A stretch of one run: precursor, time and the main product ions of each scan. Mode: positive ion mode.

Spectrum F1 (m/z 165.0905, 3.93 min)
84.961 : 100 | 102.969 : 17 | 109.941 : 4 | 116.986 : 11 | 123.083 : 10 | 125.987 : 31 | 131.003 : 5 | 137.026 : 12 | 139.008 : 10 | 143.997 : 10 |
148.079 : 12 | 150.088 : 11 | 154.064 : 12 | 156.981 : 11 | 162.007 : 12 | 162.055 : 18 | 165.094 : 56

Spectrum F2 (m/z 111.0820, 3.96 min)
77.999 : 23 | 79.021 : 7 | 83.000 : 5 | 83.087 : 6 | 83.933 : 4 | 87.006 : 100 | 87.107 : 5 | 88.018 : 5 | 90.019 : 11 | 93.023 : 16 |
96.010 : 64 | 97.009 : 6 | 97.032 : 6 | 99.016 : 40 | 100.952 : 4 | 106.016 : 5 | 107.017 : 5 | 111.082 : 36

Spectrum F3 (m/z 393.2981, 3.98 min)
83.051 : 9 | 126.984 : 7 | 140.991 : 10 | 145.067 : 9 | 149.021 : 10 | 167.035 : 12 | 209.977 : 8 | 231.288 : 10 | 236.905 : 7 | 241.038 : 8 |
270.107 : 8 | 278.965 : 8 | 285.035 : 7 | 303.178 : 7 | 318.153 : 8 | 336.034 : 13 | 391.016 : 11 | 393.297 : 100

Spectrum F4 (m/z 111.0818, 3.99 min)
77.999 : 42 | 79.020 : 13 | 84.013 : 6 | 87.006 : 100 | 88.004 : 7 | 88.025 : 12 | 90.018 : 5 | 93.018 : 8 | 93.040 : 5 | 96.011 : 80 |
97.011 : 16 | 97.030 : 5 | 98.010 : 8 | 99.000 : 6 | 99.021 : 9 | 105.017 : 8 | 106.016 : 5 | 111.082 : 20

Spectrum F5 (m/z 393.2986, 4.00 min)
131.001 : 11 | 149.015 : 10 | 153.085 : 11 | 193.084 : 10 | 216.883 : 10 | 223.093 : 15 | 230.988 : 10 | 243.020 : 11 | 247.907 : 9 | 258.321 : 9 |
269.948 : 10 | 288.782 : 10 | 300.040 : 17 | 312.925 : 10 | 338.044 : 9 | 339.953 : 11 | 363.029 : 11 | 393.297 : 100

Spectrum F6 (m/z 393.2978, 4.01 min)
108.092 : 14 | 173.998 : 20 | 225.112 : 12 | 234.977 : 18 | 258.928 : 10 | 260.098 : 15 | 261.086 : 9 | 266.910 : 14 | 268.895 : 9 | 282.805 : 10 |
322.951 : 10 | 333.063 : 11 | 355.090 : 14 | 356.072 : 9 | 357.031 : 13 | 372.253 : 10 | 391.265 : 17 | 393.295 : 100

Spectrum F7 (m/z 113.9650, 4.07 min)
81.975 : 9 | 90.949 : 38 | 91.005 : 20 | 95.029 : 7 | 97.067 : 11 | 97.968 : 7 | 100.009 : 25 | 100.944 : 9 | 108.962 : 9 | 113.965 : 100

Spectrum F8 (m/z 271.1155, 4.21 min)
115.036 : 10 | 123.042 : 16 | 143.074 : 13 | 167.968 : 11 | 173.047 : 11 | 185.929 : 10 | 195.006 : 18 | 201.871 : 12 | 207.010 : 12 | 210.962 : 12 |
213.062 : 14 | 217.208 : 11 | 230.951 : 12 | 232.012 : 15 | 247.975 : 11 | 259.120 : 12 | 269.133 : 14 | 271.117 : 100

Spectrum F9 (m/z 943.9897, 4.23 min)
143.109 : 16 | 191.069 : 15 | 253.839 : 15 | 298.099 : 13 | 326.936 : 15 | 368.927 : 15 | 436.532 : 17 | 446.844 : 16 | 534.921 : 18 | 565.778 : 15 |
609.607 : 25 | 611.897 : 18 | 667.801 : 17 | 703.993 : 18 | 747.698 : 13 | 799.602 : 15 | 800.907 : 15 | 943.994 : 100

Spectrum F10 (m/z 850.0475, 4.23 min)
191.070 : 7 | 216.959 : 7 | 223.012 : 8 | 245.937 : 10 | 246.930 : 7 | 247.940 : 9 | 340.919 : 7 | 496.486 : 7 | 500.270 : 8 | 521.949 : 7 |
563.961 : 7 | 636.969 : 9 | 681.537 : 7 | 807.895 : 7 | 808.000 : 100 | 809.013 : 17 | 810.006 : 7 | 850.053 : 16

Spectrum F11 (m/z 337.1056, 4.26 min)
152.983 : 12 | 205.034 : 13 | 208.932 : 18 | 211.008 : 15 | 214.959 : 13 | 223.042 : 14 | 228.910 : 15 | 245.910 : 27 | 255.959 : 12 | 256.962 : 19 |
270.024 : 14 | 277.213 : 18 | 295.916 : 14 | 307.136 : 12 | 314.849 : 15 | 320.027 : 23 | 335.120 : 18 | 337.109 : 100

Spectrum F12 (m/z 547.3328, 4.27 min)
89.061 : 74 | 133.085 : 18 | 149.014 : 22 | 177.114 : 100 | 197.048 : 18 | 259.016 : 19 | 270.796 : 16 | 272.025 : 18 | 355.230 : 16 | 355.326 : 20 |
360.038 : 19 | 400.030 : 17 | 451.014 : 21 | 458.044 : 21 | 526.507 : 44 | 526.700 : 17 | 526.999 : 44 | 547.330 : 67

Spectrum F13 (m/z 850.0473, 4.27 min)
173.997 : 7 | 188.893 : 8 | 227.927 : 8 | 243.943 : 21 | 402.770 : 8 | 439.376 : 9 | 451.951 : 8 | 472.295 : 10 | 472.976 : 7 | 512.795 : 8 |
602.598 : 7 | 675.999 : 10 | 676.989 : 10 | 693.995 : 8 | 739.418 : 9 | 808.001 : 100 | 808.996 : 28 | 850.052 : 19

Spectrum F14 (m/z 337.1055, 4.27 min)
143.123 : 8 | 156.972 : 10 | 165.018 : 7 | 177.011 : 7 | 179.177 : 7 | 181.085 : 11 | 207.038 : 7 | 228.878 : 7 | 230.890 : 7 | 235.094 : 7 |
247.058 : 9 | 257.944 : 9 | 263.021 : 7 | 279.240 : 7 | 286.957 : 8 | 315.075 : 8 | 331.221 : 7 | 337.105 : 100

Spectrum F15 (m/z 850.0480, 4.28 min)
175.987 : 6 | 205.997 : 7 | 228.915 : 5 | 245.946 : 7 | 268.932 : 5 | 309.901 : 5 | 319.935 : 7 | 363.865 : 5 | 467.907 : 6 | 486.732 : 5 |
507.016 : 6 | 538.557 : 6 | 621.436 : 5 | 675.982 : 13 | 694.967 : 5 | 808.001 : 100 | 808.993 : 13 | 850.049 : 25

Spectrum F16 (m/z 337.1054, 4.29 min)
84.961 : 30 | 130.932 : 13 | 143.120 : 15 | 145.053 : 13 | 146.073 : 11 | 175.026 : 12 | 187.996 : 12 | 197.018 : 17 | 214.887 : 12 | 219.922 : 17 |
238.976 : 15 | 256.927 : 11 | 260.007 : 13 | 263.009 : 13 | 269.029 : 18 | 289.038 : 16 | 331.217 : 16 | 337.108 : 100

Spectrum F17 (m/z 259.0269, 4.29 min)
99.082 : 27 | 107.075 : 19 | 131.001 : 100 | 142.067 : 27 | 148.982 : 17 | 149.015 : 67 | 166.979 : 50 | 170.904 : 16 | 177.913 : 23 | 184.990 : 72 |
185.167 : 22 | 186.989 : 17 | 187.024 : 24 | 217.983 : 17 | 220.273 : 17 | 223.056 : 58 | 236.000 : 40 | 236.926 : 20

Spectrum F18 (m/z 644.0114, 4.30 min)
89.065 : 19 | 134.927 : 14 | 177.121 : 17 | 241.109 : 15 | 253.036 : 15 | 273.929 : 14 | 285.918 : 13 | 320.950 : 14 | 361.416 : 14 | 436.443 : 13 |
452.792 : 12 | 461.044 : 33 | 482.928 : 14 | 505.953 : 13 | 536.974 : 17 | 569.883 : 15 | 574.992 : 17 | 644.008 : 100

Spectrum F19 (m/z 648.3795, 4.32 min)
87.046 : 57 | 89.062 : 36 | 111.043 : 27 | 133.086 : 22 | 155.074 : 19 | 172.017 : 22 | 177.116 : 27 | 354.981 : 22 | 362.890 : 23 | 448.896 : 22 |
471.848 : 20 | 555.542 : 23 | 631.357 : 100 | 632.329 : 31 | 632.373 : 33 | 643.052 : 19 | 645.020 : 24 | 648.376 : 100

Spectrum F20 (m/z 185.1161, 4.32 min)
75.028 : 11 | 77.006 : 14 | 87.048 : 8 | 96.964 : 8 | 97.972 : 10 | 118.944 : 13 | 122.913 : 9 | 123.080 : 7 | 135.966 : 7 | 144.001 : 11 |
145.932 : 16 | 152.063 : 9 | 160.059 : 9 | 161.971 : 7 | 163.115 : 12 | 163.940 : 9 | 178.993 : 8 | 185.116 : 100

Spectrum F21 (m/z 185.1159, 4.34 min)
75.030 : 7 | 85.937 : 7 | 115.980 : 8 | 117.961 : 6 | 125.967 : 8 | 127.094 : 13 | 128.942 : 6 | 141.993 : 8 | 142.921 : 11 | 142.964 : 6 |
143.922 : 10 | 145.103 : 7 | 145.931 : 6 | 161.969 : 7 | 163.117 : 31 | 178.968 : 8 | 181.128 : 11 | 185.117 : 100

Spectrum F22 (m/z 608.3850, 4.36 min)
89.061 : 72 | 90.071 : 13 | 133.087 : 42 | 177.115 : 20 | 185.022 : 12 | 231.093 : 12 | 248.910 : 13 | 282.832 : 13 | 308.974 : 20 | 327.208 : 15 |
335.868 : 15 | 342.964 : 15 | 416.253 : 12 | 499.901 : 13 | 508.003 : 15 | 519.399 : 12 | 591.354 : 79 | 608.383 : 100

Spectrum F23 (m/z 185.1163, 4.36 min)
84.956 : 14 | 88.955 : 12 | 95.087 : 11 | 98.989 : 15 | 117.933 : 12 | 121.104 : 11 | 127.091 : 19 | 139.009 : 12 | 140.005 : 12 | 142.956 : 20 |
143.921 : 30 | 145.102 : 19 | 163.119 : 41 | 165.994 : 12 | 181.017 : 13 | 181.130 : 18 | 181.955 : 25 | 185.114 : 100

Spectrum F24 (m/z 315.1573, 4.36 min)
105.034 : 45 | 136.978 : 20 | 149.016 : 18 | 149.062 : 39 | 163.052 : 21 | 174.075 : 23 | 199.120 : 17 | 228.950 : 20 | 230.933 : 19 | 233.067 : 19 |
238.827 : 17 | 244.992 : 20 | 247.042 : 22 | 248.993 : 20 | 252.995 : 21 | 279.992 : 23 | 293.143 : 26 | 315.159 : 100

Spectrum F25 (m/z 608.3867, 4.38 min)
133.090 : 24 | 177.116 : 18 | 179.970 : 18 | 184.991 : 28 | 213.886 : 20 | 221.139 : 22 | 243.084 : 19 | 307.945 : 20 | 371.987 : 18 | 456.841 : 18 |
467.009 : 21 | 467.512 : 27 | 470.892 : 28 | 518.443 : 18 | 526.859 : 21 | 547.087 : 20 | 591.351 : 52 | 608.378 : 100

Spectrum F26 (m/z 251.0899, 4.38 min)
115.037 : 8 | 131.001 : 6 | 139.923 : 6 | 143.040 : 7 | 144.992 : 6 | 150.940 : 7 | 157.058 : 8 | 159.010 : 7 | 172.989 : 6 | 178.918 : 6 |
193.083 : 5 | 204.019 : 7 | 212.008 : 8 | 226.049 : 7 | 226.952 : 7 | 229.035 : 9 | 232.972 : 8 | 251.090 : 100

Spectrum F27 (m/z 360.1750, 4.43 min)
89.061 : 9 | 131.005 : 7 | 146.974 : 7 | 172.947 : 7 | 179.970 : 8 | 193.085 : 7 | 199.132 : 8 | 205.032 : 8 | 224.933 : 8 | 260.973 : 13 |
263.126 : 9 | 303.973 : 8 | 321.959 : 7 | 325.994 : 10 | 338.070 : 8 | 357.672 : 8 | 358.186 : 8 | 360.176 : 100

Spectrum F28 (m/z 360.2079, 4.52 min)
87.047 : 36 | 89.060 : 47 | 98.980 : 13 | 111.046 : 12 | 122.065 : 12 | 133.088 : 100 | 142.094 : 14 | 144.079 : 15 | 166.093 : 20 | 177.094 : 14 |
186.115 : 14 | 192.025 : 14 | 221.140 : 19 | 243.123 : 22 | 257.081 : 14 | 285.162 : 16 | 338.993 : 21 | 340.369 : 16

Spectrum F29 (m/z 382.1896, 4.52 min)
89.060 : 20 | 131.004 : 20 | 133.090 : 7 | 151.088 : 9 | 162.860 : 8 | 165.027 : 10 | 166.105 : 8 | 243.090 : 8 | 263.141 : 7 | 283.127 : 9 |
295.045 : 10 | 318.167 : 10 | 326.912 : 9 | 327.077 : 10 | 330.928 : 8 | 345.063 : 7 | 359.160 : 8 | 382.187 : 100

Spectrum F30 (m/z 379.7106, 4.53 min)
184.995 : 54 | 191.065 : 75 | 196.100 : 74 | 204.081 : 79 | 205.092 : 53 | 220.023 : 66 | 226.982 : 87 | 228.058 : 75 | 245.982 : 53 | 260.024 : 54 |
294.892 : 65 | 308.992 : 60 | 309.834 : 54 | 325.986 : 60 | 329.904 : 100 | 357.021 : 56 | 362.101 : 72 | 370.014 : 87

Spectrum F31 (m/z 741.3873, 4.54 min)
113.063 : 4 | 294.948 : 6 | 368.885 : 6 | 372.983 : 5 | 402.436 : 5 | 421.383 : 5 | 438.872 : 4 | 461.073 : 4 | 514.352 : 5 | 522.818 : 6 |
572.317 : 5 | 574.959 : 4 | 582.349 : 5 | 615.968 : 5 | 631.400 : 5 | 720.399 : 5 | 737.447 : 5 | 741.387 : 100

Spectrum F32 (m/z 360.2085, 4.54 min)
84.079 : 38 | 89.061 : 75 | 102.071 : 51 | 122.064 : 43 | 131.074 : 42 | 133.089 : 100 | 135.104 : 39 | 139.054 : 56 | 166.091 : 76 | 173.084 : 47 |
182.953 : 38 | 188.101 : 52 | 210.113 : 43 | 212.023 : 43 | 285.075 : 55 | 287.081 : 39 | 321.980 : 46 | 338.050 : 64

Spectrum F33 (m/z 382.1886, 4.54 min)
89.060 : 18 | 162.978 : 21 | 168.867 : 14 | 209.104 : 17 | 216.912 : 15 | 223.966 : 20 | 234.072 : 19 | 246.996 : 15 | 248.918 : 20 | 256.856 : 18 |
269.003 : 17 | 306.968 : 15 | 313.699 : 16 | 317.205 : 17 | 330.943 : 24 | 337.072 : 20 | 362.099 : 17 | 382.190 : 100

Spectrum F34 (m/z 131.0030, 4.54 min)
79.004 : 25 | 87.007 : 30 | 87.047 : 22 | 88.006 : 46 | 89.962 : 22 | 93.021 : 30 | 97.013 : 25 | 97.027 : 28 | 100.034 : 25 | 110.968 : 23 |
112.030 : 50 | 113.965 : 43 | 115.006 : 22 | 117.044 : 30 | 119.016 : 28 | 121.965 : 100 | 123.040 : 37 | 131.002 : 42

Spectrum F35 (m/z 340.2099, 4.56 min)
89.061 : 100 | 102.070 : 39 | 111.072 : 34 | 131.001 : 33 | 133.086 : 73 | 155.101 : 70 | 176.914 : 16 | 177.017 : 21 | 177.113 : 49 | 184.973 : 15 |
184.993 : 16 | 196.970 : 25 | 223.971 : 21 | 260.908 : 21 | 267.041 : 17 | 267.148 : 19 | 277.141 : 16 | 291.840 : 20

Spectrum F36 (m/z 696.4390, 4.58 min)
117.089 : 32 | 133.088 : 60 | 160.037 : 35 | 217.866 : 49 | 218.991 : 39 | 267.004 : 42 | 277.912 : 34 | 312.898 : 43 | 318.816 : 36 | 416.006 : 39 |
425.340 : 45 | 434.908 : 58 | 509.984 : 46 | 521.820 : 35 | 533.937 : 31 | 575.942 : 33 | 679.422 : 100 | 696.432 : 98

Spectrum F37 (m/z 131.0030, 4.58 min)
78.999 : 32 | 82.982 : 25 | 86.098 : 23 | 87.046 : 33 | 88.015 : 54 | 90.902 : 48 | 93.021 : 51 | 98.970 : 31 | 102.897 : 41 | 104.009 : 24 |
106.958 : 21 | 108.916 : 26 | 112.992 : 58 | 116.984 : 32 | 121.038 : 33 | 121.968 : 100 | 122.021 : 71 | 131.002 : 28

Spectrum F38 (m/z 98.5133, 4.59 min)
87.004 : 100 | 87.504 : 10 | 96.010 : 21 | 96.255 : 9 | 98.511 : 10

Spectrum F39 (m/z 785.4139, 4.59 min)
112.054 : 3 | 153.026 : 3 | 186.939 : 3 | 239.167 : 3 | 261.933 : 3 | 315.147 : 4 | 341.101 : 3 | 411.053 : 2 | 427.163 : 3 | 527.323 : 3 |
580.730 : 3 | 583.901 : 3 | 649.024 : 3 | 656.421 : 3 | 781.449 : 2 | 781.490 : 4 | 782.455 : 3 | 785.415 : 100

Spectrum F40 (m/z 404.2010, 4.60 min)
89.062 : 13 | 133.089 : 7 | 149.059 : 7 | 149.098 : 4 | 153.057 : 4 | 177.111 : 6 | 186.090 : 4 | 221.137 : 7 | 230.112 : 5 | 233.135 : 5 |
307.181 : 4 | 315.004 : 6 | 349.199 : 7 | 393.218 : 5 | 393.717 : 4 | 401.698 : 8 | 402.191 : 4 | 404.202 : 100

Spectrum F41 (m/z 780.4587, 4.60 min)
89.060 : 69 | 99.046 : 15 | 129.059 : 13 | 211.070 : 17 | 288.078 : 14 | 306.875 : 14 | 337.953 : 13 | 418.922 : 13 | 437.235 : 17 | 453.881 : 18 |
618.893 : 16 | 632.975 : 13 | 637.416 : 14 | 693.991 : 25 | 706.065 : 14 | 736.032 : 15 | 763.426 : 85 | 780.453 : 100

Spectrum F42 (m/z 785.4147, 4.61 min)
99.046 : 2 | 204.931 : 2 | 258.054 : 2 | 319.233 : 3 | 414.954 : 2 | 463.013 : 2 | 465.000 : 2 | 490.905 : 2 | 579.405 : 2 | 619.421 : 2 |
655.205 : 2 | 664.795 : 3 | 747.236 : 2 | 748.715 : 2 | 774.367 : 2 | 781.470 : 7 | 782.461 : 2 | 785.414 : 100

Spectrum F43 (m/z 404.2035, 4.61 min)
87.045 : 8 | 140.004 : 4 | 155.107 : 4 | 163.027 : 4 | 167.026 : 4 | 205.040 : 4 | 221.037 : 5 | 253.933 : 4 | 288.972 : 5 | 294.929 : 5 |
315.178 : 4 | 318.165 : 4 | 343.398 : 4 | 393.211 : 5 | 393.714 : 8 | 401.184 : 4 | 401.699 : 5 | 404.202 : 100

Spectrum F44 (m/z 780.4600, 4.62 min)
89.061 : 34 | 254.022 : 17 | 310.881 : 18 | 318.928 : 18 | 321.148 : 21 | 337.056 : 24 | 369.695 : 22 | 431.160 : 21 | 434.872 : 25 | 615.349 : 18 |
632.827 : 17 | 668.651 : 23 | 693.982 : 100 | 736.040 : 61 | 763.433 : 43 | 764.427 : 36 | 764.474 : 23 | 780.451 : 97

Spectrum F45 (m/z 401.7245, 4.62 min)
89.062 : 62 | 110.061 : 56 | 117.040 : 65 | 143.076 : 90 | 155.111 : 62 | 180.899 : 58 | 198.990 : 57 | 201.076 : 54 | 223.937 : 60 | 226.035 : 78 |
245.194 : 67 | 261.937 : 58 | 265.081 : 92 | 288.098 : 53 | 304.994 : 67 | 355.925 : 54 | 373.971 : 62 | 393.204 : 100

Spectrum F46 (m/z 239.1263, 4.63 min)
80.024 : 13 | 114.062 : 10 | 123.042 : 9 | 125.021 : 9 | 131.087 : 9 | 133.046 : 10 | 137.088 : 10 | 163.982 : 11 | 165.089 : 67 | 166.919 : 10 |
179.070 : 9 | 198.012 : 11 | 201.076 : 9 | 203.114 : 10 | 205.042 : 11 | 223.097 : 9 | 235.016 : 13 | 239.127 : 100

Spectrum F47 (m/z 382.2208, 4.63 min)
87.047 : 61 | 89.063 : 88 | 90.067 : 49 | 109.101 : 30 | 115.074 : 32 | 133.092 : 63 | 166.089 : 100 | 173.090 : 44 | 177.113 : 55 | 195.105 : 32 |
207.034 : 49 | 218.099 : 34 | 223.996 : 64 | 232.130 : 33 | 262.125 : 37 | 294.875 : 36 | 373.210 : 42 | 374.217 : 78

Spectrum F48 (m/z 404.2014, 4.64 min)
86.098 : 15 | 115.039 : 12 | 123.118 : 12 | 132.106 : 15 | 141.977 : 15 | 187.965 : 16 | 190.978 : 15 | 195.098 : 17 | 203.024 : 12 | 212.994 : 14 |
246.004 : 15 | 316.033 : 12 | 320.039 : 13 | 325.077 : 13 | 338.035 : 15 | 377.029 : 23 | 401.692 : 13 | 404.199 : 100

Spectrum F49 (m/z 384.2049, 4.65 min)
89.062 : 13 | 105.033 : 11 | 129.057 : 14 | 133.090 : 12 | 145.078 : 12 | 166.981 : 10 | 167.027 : 11 | 196.918 : 13 | 202.856 : 10 | 215.032 : 13 |
241.073 : 11 | 261.131 : 15 | 269.037 : 15 | 279.125 : 14 | 295.904 : 11 | 331.208 : 17 | 381.695 : 13 | 384.205 : 100

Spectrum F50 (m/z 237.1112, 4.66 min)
121.095 : 8 | 123.043 : 43 | 137.099 : 7 | 139.042 : 13 | 143.007 : 8 | 149.014 : 12 | 150.047 : 9 | 153.949 : 9 | 165.084 : 11 | 177.007 : 12 |
178.065 : 7 | 179.107 : 14 | 179.992 : 11 | 182.986 : 9 | 197.012 : 7 | 220.116 : 9 | 224.005 : 10 | 237.113 : 100

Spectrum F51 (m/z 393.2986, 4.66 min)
110.076 : 14 | 112.922 : 16 | 131.002 : 23 | 133.087 : 16 | 181.086 : 32 | 184.945 : 13 | 208.959 : 14 | 212.906 : 14 | 217.081 : 14 | 238.015 : 18 |
239.102 : 14 | 241.125 : 14 | 259.912 : 14 | 260.967 : 19 | 276.039 : 16 | 294.927 : 13 | 298.993 : 19 | 393.302 : 100

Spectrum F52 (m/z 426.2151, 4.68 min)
83.047 : 4 | 111.045 : 4 | 132.892 : 4 | 218.897 : 3 | 223.000 : 4 | 236.927 : 4 | 258.009 : 4 | 273.902 : 4 | 284.988 : 5 | 312.964 : 4 |
318.673 : 5 | 348.421 : 4 | 370.406 : 4 | 391.200 : 6 | 393.209 : 5 | 415.218 : 8 | 423.709 : 7 | 426.217 : 100

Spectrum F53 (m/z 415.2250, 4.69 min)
88.049 : 35 | 89.061 : 100 | 99.047 : 61 | 109.066 : 32 | 133.086 : 63 | 187.028 : 29 | 187.102 : 32 | 197.112 : 28 | 209.005 : 29 | 213.964 : 29 |
217.977 : 28 | 219.130 : 28 | 228.275 : 28 | 238.126 : 28 | 305.163 : 52 | 320.956 : 30 | 329.094 : 28 | 415.222 : 32

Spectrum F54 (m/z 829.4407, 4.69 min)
89.059 : 6 | 138.061 : 5 | 149.038 : 6 | 175.989 : 6 | 255.911 : 5 | 303.146 : 5 | 421.236 : 5 | 467.875 : 7 | 470.004 : 5 | 498.373 : 5 |
507.914 : 6 | 565.842 : 5 | 569.038 : 5 | 576.246 : 5 | 643.919 : 5 | 808.457 : 8 | 825.495 : 10 | 829.432 : 100

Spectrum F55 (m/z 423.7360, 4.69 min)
87.047 : 42 | 89.063 : 98 | 133.086 : 58 | 186.948 : 37 | 195.097 : 35 | 196.084 : 40 | 207.054 : 32 | 222.904 : 33 | 252.128 : 73 | 260.110 : 58 |
269.943 : 33 | 295.194 : 37 | 318.170 : 100 | 331.213 : 44 | 349.176 : 33 | 375.203 : 39 | 397.191 : 41 | 415.220 : 65

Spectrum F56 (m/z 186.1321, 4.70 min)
75.028 : 16 | 79.022 : 20 | 102.041 : 11 | 107.055 : 17 | 117.981 : 8 | 126.958 : 9 | 136.953 : 9 | 143.923 : 11 | 145.052 : 9 | 145.103 : 41 |
157.068 : 11 | 163.012 : 17 | 163.115 : 100 | 168.964 : 13 | 181.127 : 49 | 181.951 : 18 | 184.078 : 8 | 186.130 : 16

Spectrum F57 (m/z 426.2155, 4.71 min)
133.084 : 14 | 166.968 : 10 | 175.008 : 8 | 196.941 : 7 | 229.033 : 7 | 243.130 : 7 | 276.164 : 9 | 287.006 : 9 | 328.026 : 10 | 330.977 : 11 |
358.055 : 8 | 370.038 : 8 | 372.837 : 9 | 383.179 : 8 | 390.974 : 11 | 404.457 : 9 | 423.715 : 20 | 426.213 : 100

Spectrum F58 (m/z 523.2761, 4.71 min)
133.088 : 20 | 179.046 : 14 | 227.928 : 15 | 318.673 : 13 | 393.231 : 15 | 404.493 : 16 | 431.209 : 13 | 434.890 : 13 | 448.016 : 14 | 498.493 : 20 |
507.478 : 15 | 512.291 : 24 | 512.779 : 27 | 516.500 : 19 | 520.270 : 88 | 520.770 : 48 | 521.273 : 15 | 523.273 : 100

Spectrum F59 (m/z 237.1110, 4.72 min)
123.043 : 46 | 124.046 : 8 | 132.004 : 8 | 147.949 : 7 | 148.901 : 8 | 153.948 : 8 | 172.038 : 9 | 179.063 : 19 | 181.931 : 11 | 192.154 : 12 |
193.085 : 11 | 193.908 : 9 | 193.960 : 6 | 194.169 : 8 | 201.917 : 9 | 206.050 : 12 | 227.020 : 9 | 237.112 : 100

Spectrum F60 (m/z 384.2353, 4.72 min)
80.058 : 35 | 89.061 : 66 | 102.069 : 21 | 124.067 : 15 | 124.083 : 23 | 133.086 : 100 | 142.091 : 14 | 146.092 : 10 | 154.029 : 10 | 164.984 : 11 |
173.100 : 13 | 175.028 : 13 | 177.113 : 50 | 183.158 : 15 | 195.105 : 20 | 243.952 : 10 | 282.990 : 10 | 347.914 : 9

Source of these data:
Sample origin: Mus musculus
Mass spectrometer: maXis 4G
Run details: setting: germ-free; dose: 10x dilution; extract: methanol; material: peripheral blood plasma
Dataset: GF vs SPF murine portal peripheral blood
